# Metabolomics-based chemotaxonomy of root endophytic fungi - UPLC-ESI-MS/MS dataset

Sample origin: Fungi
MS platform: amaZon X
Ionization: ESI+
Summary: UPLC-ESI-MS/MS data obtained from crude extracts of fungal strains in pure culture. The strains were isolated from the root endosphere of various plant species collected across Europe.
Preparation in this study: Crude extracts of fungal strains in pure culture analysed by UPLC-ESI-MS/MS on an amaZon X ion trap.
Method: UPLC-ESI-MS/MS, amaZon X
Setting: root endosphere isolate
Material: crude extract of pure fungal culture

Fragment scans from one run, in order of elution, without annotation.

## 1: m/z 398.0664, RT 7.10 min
129.059 , 0.22
131.028 , 0.38
140.988 , 0.42
145.016 , 0.27
147.175 , 0.43
150.084 , 0.24
157.031 , 0.65
159.069 , 0.48
166.054 , 0.24
175.067 , 0.52
194.991 , 0.16
197.151 , 0.29
253.005 , 0.82
253.221 , 0.28
327.334 , 0.83
374.053 , 0.17
380.358 , 0.44
381.383 , 0.43
382.293 , 1.00
383.289 , 0.45
396.258 , 0.43
396.435 , 0.18

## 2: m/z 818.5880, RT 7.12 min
398.348 , 0.05
560.393 , 0.12
561.329 , 0.05
704.413 , 1.00
705.344 , 0.39
706.393 , 0.21
707.416 , 0.06

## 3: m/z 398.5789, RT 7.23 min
126.085 , 0.15
141.077 , 0.17
142.037 , 0.18
145.067 , 0.18
157.117 , 0.24
158.989 , 0.19
166.085 , 0.14
197.174 , 0.10
204.201 , 0.13
238.104 , 0.12
253.152 , 0.29
254.183 , 0.10
325.278 , 0.19
326.162 , 0.11
327.236 , 0.26
338.043 , 0.14
379.186 , 0.37
380.347 , 0.23
381.174 , 0.24
382.242 , 0.51
383.287 , 0.37
396.281 , 1.00

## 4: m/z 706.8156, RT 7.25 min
380.270 , 0.04
398.327 , 0.32
399.321 , 0.08
560.338 , 1.00
561.325 , 0.38
562.281 , 0.05

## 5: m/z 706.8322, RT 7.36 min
380.344 , 0.04
398.320 , 0.39
399.333 , 0.10
560.322 , 1.00
561.304 , 0.41
562.346 , 0.08

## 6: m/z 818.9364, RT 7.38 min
672.467 , 0.07
704.444 , 1.00
705.354 , 0.39
706.396 , 0.11
788.515 , 0.06
816.447 , 0.04

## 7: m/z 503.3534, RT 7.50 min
203.073 , 0.20
219.079 , 0.26
291.750 , 0.25
382.043 , 0.29
412.145 , 0.27
443.038 , 0.31
445.222 , 0.40
449.239 , 0.20
450.129 , 0.23
451.210 , 0.19
458.741 , 0.32
460.269 , 0.25
461.103 , 0.20
467.185 , 0.27
469.242 , 0.28
483.474 , 0.29
484.039 , 0.37
484.292 , 0.31
485.227 , 1.00
486.137 , 0.95
487.220 , 0.31
488.521 , 0.31

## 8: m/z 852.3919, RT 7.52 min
398.347 , 0.24
399.323 , 0.04
706.407 , 1.00
707.405 , 0.42
708.374 , 0.08

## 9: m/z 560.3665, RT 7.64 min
367.291 , 0.11
379.084 , 0.16
380.238 , 0.14
381.269 , 0.17
387.219 , 0.12
392.984 , 0.10
396.067 , 0.11
398.305 , 1.00
399.314 , 0.21
400.354 , 0.13
419.210 , 0.12
442.198 , 0.14
494.879 , 0.13
499.202 , 0.12
525.206 , 0.12
541.174 , 0.54
542.060 , 0.41
542.338 , 0.15
542.949 , 0.23
543.289 , 0.31
544.117 , 0.21
551.863 , 0.23

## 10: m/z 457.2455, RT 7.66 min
163.092 , 0.07
231.232 , 0.07
265.143 , 0.08
295.192 , 0.06
309.110 , 0.07
317.166 , 0.07
353.117 , 0.06
369.090 , 0.07
396.297 , 1.00
397.286 , 0.42
398.228 , 0.09
411.155 , 0.10
420.179 , 0.06
421.161 , 0.29
422.279 , 0.06
427.324 , 0.07
437.268 , 0.18
438.216 , 0.40
439.198 , 0.76
440.175 , 0.19
441.109 , 0.10
447.992 , 0.06

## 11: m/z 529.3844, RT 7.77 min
235.020 , 0.07
256.999 , 0.29
257.969 , 0.10
304.024 , 0.22
305.071 , 0.06
372.130 , 0.04
399.147 , 0.05
416.975 , 0.05
435.086 , 0.12
469.073 , 0.04
470.103 , 0.06
481.020 , 1.00
482.021 , 0.25
483.011 , 0.11
510.236 , 0.19
511.286 , 0.13
512.194 , 0.11
513.208 , 0.10
519.152 , 0.05

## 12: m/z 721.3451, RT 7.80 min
211.094 , 0.12
213.129 , 0.17
226.077 , 0.09
253.094 , 0.09
271.189 , 0.18
359.239 , 0.10
377.201 , 0.16
395.252 , 0.16
396.292 , 0.18
412.267 , 0.12
413.291 , 0.18
557.295 , 0.13
574.299 , 0.14
575.327 , 0.16
576.334 , 0.21
579.202 , 0.10
685.409 , 0.12
690.017 , 0.09
701.159 , 0.13
702.253 , 0.27
703.338 , 1.00
704.331 , 0.72

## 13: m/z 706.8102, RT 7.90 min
398.319 , 0.34
399.320 , 0.13
560.359 , 1.00
561.330 , 0.48
562.308 , 0.10

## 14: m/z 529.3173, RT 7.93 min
257.058 , 0.29
304.040 , 0.26
384.241 , 0.18
391.287 , 0.19
441.239 , 0.18
447.054 , 0.17
451.217 , 0.21
470.341 , 0.19
470.878 , 0.26
477.162 , 0.31
481.023 , 0.88
481.136 , 0.18
485.203 , 0.21
492.171 , 0.18
492.342 , 0.34
492.991 , 0.17
495.146 , 0.36
510.270 , 0.69
511.239 , 1.00
511.951 , 0.26
512.203 , 0.21
513.194 , 0.34

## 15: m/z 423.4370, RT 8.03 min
175.084 , 0.17
221.116 , 0.12
223.060 , 0.33
232.897 , 0.12
240.994 , 0.08
279.116 , 0.09
295.129 , 0.81
296.020 , 0.10
296.198 , 0.11
307.209 , 0.09
324.147 , 0.08
351.138 , 0.72
352.119 , 0.09
353.105 , 0.10
367.285 , 0.15
369.059 , 1.00
370.277 , 0.07
378.241 , 0.16
386.084 , 0.09
400.429 , 0.18
404.159 , 0.10
405.214 , 0.26

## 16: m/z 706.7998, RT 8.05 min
398.337 , 0.36
399.338 , 0.10
560.338 , 1.00
561.311 , 0.40

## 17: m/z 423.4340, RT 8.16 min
195.052 , 0.34
223.004 , 0.35
277.086 , 0.31
281.205 , 0.24
282.117 , 0.28
295.127 , 0.65
300.995 , 0.23
303.171 , 0.33
309.042 , 0.27
313.003 , 0.23
321.130 , 0.23
324.312 , 0.68
351.136 , 0.50
356.107 , 0.26
361.259 , 0.41
369.070 , 0.75
376.158 , 0.41
385.460 , 0.26
387.960 , 0.36
404.219 , 0.32
405.183 , 1.00
407.255 , 0.91

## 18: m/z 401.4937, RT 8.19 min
129.055 , 0.09
147.081 , 0.07
183.003 , 0.10
201.079 , 1.00
202.066 , 0.14
255.170 , 0.12
259.178 , 0.07
307.959 , 0.07
311.080 , 0.22
312.113 , 0.08
322.865 , 0.07
328.329 , 0.10
328.753 , 0.11
329.037 , 0.30
342.234 , 0.07
371.063 , 0.14
371.803 , 0.13
382.060 , 0.08
383.193 , 0.26
384.360 , 0.21
385.186 , 0.09
391.182 , 0.08

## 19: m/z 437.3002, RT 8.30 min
133.147 , 0.22
277.961 , 0.13
279.272 , 0.12
299.202 , 0.12
303.024 , 1.00
304.017 , 0.35
336.143 , 0.21
344.014 , 0.13
363.112 , 0.16
375.068 , 0.28
376.238 , 0.21
378.984 , 0.13
401.200 , 0.25
408.077 , 0.14
409.301 , 0.13
417.316 , 0.19
418.965 , 0.17
419.180 , 0.41
419.346 , 0.23
420.107 , 0.39
421.212 , 0.19
428.491 , 0.16

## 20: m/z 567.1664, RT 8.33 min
199.074 , 0.11
235.992 , 0.21
341.078 , 0.32
367.065 , 0.15
369.103 , 0.71
370.115 , 0.14
395.090 , 1.00
396.132 , 0.24
397.118 , 0.12
421.113 , 0.47
466.008 , 0.11
495.122 , 0.12
505.158 , 0.12
506.107 , 0.13
520.328 , 0.25
531.137 , 0.13
544.554 , 0.25
547.201 , 0.13
548.095 , 0.12
549.134 , 0.31
550.111 , 0.13
551.090 , 0.13

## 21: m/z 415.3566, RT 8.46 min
117.126 , 0.04
119.106 , 1.00
120.117 , 0.09
127.018 , 0.06
133.042 , 0.13
151.046 , 0.04
247.042 , 0.08
259.038 , 0.05
277.028 , 0.13
279.081 , 0.07
295.023 , 0.28
397.127 , 0.13

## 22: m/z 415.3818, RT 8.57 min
117.076 , 0.05
119.066 , 1.00
120.081 , 0.13
127.004 , 0.06
133.053 , 0.16
247.027 , 0.07
259.100 , 0.04
276.970 , 0.10
279.068 , 0.09
295.071 , 0.25
397.141 , 0.27
398.170 , 0.04

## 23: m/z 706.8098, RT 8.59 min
398.316 , 0.30
399.299 , 0.09
437.128 , 0.09
560.325 , 1.00
561.325 , 0.41
562.355 , 0.08

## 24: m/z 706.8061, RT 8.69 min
398.306 , 0.32
399.286 , 0.09
560.345 , 1.00
561.338 , 0.37
562.313 , 0.08

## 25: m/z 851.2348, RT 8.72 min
380.244 , 0.05
398.241 , 0.15
437.185 , 0.85
560.144 , 0.04
560.402 , 0.07
561.291 , 0.05
671.115 , 0.04
706.388 , 1.00
707.448 , 0.27
797.331 , 0.07
803.766 , 0.05
805.266 , 0.07
813.057 , 0.04
814.235 , 0.05
814.953 , 0.04
830.898 , 0.04
831.274 , 0.08
832.243 , 0.05
833.109 , 0.05
833.342 , 0.04

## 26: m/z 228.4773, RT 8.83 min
125.147 , 0.63
181.146 , 0.28
191.086 , 0.34
193.116 , 0.26
209.061 , 1.00
210.146 , 0.15

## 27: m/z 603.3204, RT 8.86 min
541.146 , 0.05
567.151 , 0.12
584.263 , 0.04
585.157 , 1.00
586.147 , 0.33
587.212 , 0.10

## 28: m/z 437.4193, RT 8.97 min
204.963 , 0.08
229.116 , 0.07
245.095 , 0.06
249.085 , 0.06
303.058 , 1.00
304.038 , 0.23
309.164 , 0.07
311.012 , 0.06
319.130 , 0.10
325.235 , 0.06
330.145 , 0.10
375.249 , 0.08
378.346 , 0.08
381.060 , 0.08
389.244 , 0.07
402.160 , 0.09
404.071 , 0.07
414.264 , 0.06
419.130 , 0.23
420.225 , 0.32
421.198 , 0.13
424.428 , 0.07

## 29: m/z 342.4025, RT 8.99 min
184.179 , 0.57
185.176 , 0.08
186.224 , 1.00
187.150 , 0.14
200.167 , 0.09
202.227 , 0.71
203.075 , 0.10
243.249 , 0.04
269.186 , 0.07
281.996 , 0.05
284.272 , 0.06
295.118 , 0.13
297.167 , 0.07
323.040 , 0.06
324.246 , 0.08

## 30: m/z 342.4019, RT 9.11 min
184.173 , 0.58
186.195 , 1.00
187.015 , 0.08
200.174 , 0.15
202.222 , 0.31
203.187 , 0.13
282.190 , 0.04
296.085 , 0.08
322.149 , 0.08
323.122 , 0.07
324.117 , 0.06
325.207 , 0.10
